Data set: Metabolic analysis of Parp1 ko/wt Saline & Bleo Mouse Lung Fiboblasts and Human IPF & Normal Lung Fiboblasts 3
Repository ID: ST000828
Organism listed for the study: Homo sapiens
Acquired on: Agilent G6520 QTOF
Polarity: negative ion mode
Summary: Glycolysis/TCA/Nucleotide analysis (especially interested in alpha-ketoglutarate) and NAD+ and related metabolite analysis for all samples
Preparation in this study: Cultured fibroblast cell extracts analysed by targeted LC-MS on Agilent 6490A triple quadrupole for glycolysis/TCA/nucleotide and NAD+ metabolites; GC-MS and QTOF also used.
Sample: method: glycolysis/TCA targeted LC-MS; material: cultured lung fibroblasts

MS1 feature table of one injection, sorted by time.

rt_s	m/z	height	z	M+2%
875	143.108	8.9e2	-	-
875	88.040	7.4e2	-	-
876	780.026	1.4e3	-	-
876	171.136	1.2e3	-	-
876	299.003	8.1e2	-	-
878	285.098	1.0e3	-	-
878	417.002	8.4e2	-	-
878	211.002	6.8e2	-	-
878	250.033	6.3e2	-	-
879	227.982	1.3e3	-	-
879	193.052	6.2e2	-	-
880	281.247	1.0e3	-	-
880	129.089	7.1e2	-	-
880	219.977	5.9e2	-	-
881	853.116	1.3e3	-	-
881	722.054	1.1e3	1	-
881	184.000	7.7e2	-	-
881	253.216	6.0e2	-	-
882	1031.014	1.4e3	-	-
882	223.019	7.7e2	-	-
882	721.062	6.8e2	-	-
882	882.023	6.2e2	-	-
883	831.133	1.5e3	1	-
883	205.005	1.1e3	-	-
883	1063.021	6.5e2	-	-
883	978.976	6.2e2	-	-
885	353.034	1.5e3	-	-
885	528.077	9.7e2	-	-
885	709.940	5.7e2	-	-
886	781.023	5.6e2	-	-
887	984.011	1.1e3	-	-
887	250.029	8.3e2	-	-
887	375.017	8.3e2	-	-
887	562.034	6.8e2	-	-
888	576.029	6.9e2	-	-
890	1010.022	6.8e2	-	-
891	581.958	6.4e2	-	-
892	693.970	6.0e2	-	-
892	1007.997	5.9e2	-	-
893	134.896	1.2e3	-	-
894	210.932	1.2e3	-	-
894	241.216	1.1e3	-	-
895	194.905	5.9e2	-	-
898	221.059	1.5e3	-	-
899	160.060	1.2e3	-	-
900	193.056	6.9e2	-	-
901	176.044	7.0e2	-	-
903	145.096	1.0e3	-	-
903	470.252	7.0e2	-	-
903	263.051	6.5e2	-	-
904	142.019	7.9e2	-	-
904	121.034	6.6e2	-	-
904	94.924	6.5e2	-	-
905	487.284	8.9e2	-	-
905	136.934	7.1e2	-	-
905	145.060	5.8e2	-	-
905	311.171	5.6e2	-	-
906	882.013	6.5e2	-	-
907	958.516	7.4e2	-	-
907	258.919	6.3e2	-	-
907	96.971	5.7e2	-	-
907	118.968	5.7e2	-	-
907	263.048	5.6e2	-	-
908	470.258	7.4e2	-	-
909	134.893	1.4e3	-	-
909	235.177	7.0e2	-	-
909	78.958	6.9e2	-	-
909	785.980	5.9e2	-	-
910	176.984	1.1e3	-	-
911	169.046	6.9e2	-	-
911	208.070	5.9e2	-	-
912	325.017	1.4e3	-	-
912	755.982	1.0e3	-	-
912	96.968	5.6e2	-	-
913	92.928	8.9e2	-	-
913	1080.002	6.6e2	-	-
913	116.071	6.4e2	-	-
913	136.934	5.9e2	-	-
913	136.889	5.6e2	-	-
914	220.032	1.0e3	-	-
914	470.255	8.2e2	-	-
914	327.012	6.5e2	-	-
914	182.057	6.3e2	-	-
916	143.106	9.3e2	-	-
916	197.807	8.7e2	-	-
917	487.281	1.0e3	-	-
917	195.810	7.6e2	-	-
917	233.921	6.7e2	-	-
917	345.086	5.8e2	-	-
918	274.052	9.1e2	-	-
918	171.101	8.4e2	-	-
919	487.283	1.2e3	-	-
919	129.092	8.8e2	-	-
919	176.044	7.2e2	-	-
920	145.060	6.2e2	-	-
921	896.008	1.1e3	-	-
921	193.055	8.8e2	-	-
922	209.933	6.2e2	-	-
923	305.020	6.6e2	-	-
924	174.953	7.0e2	-	-
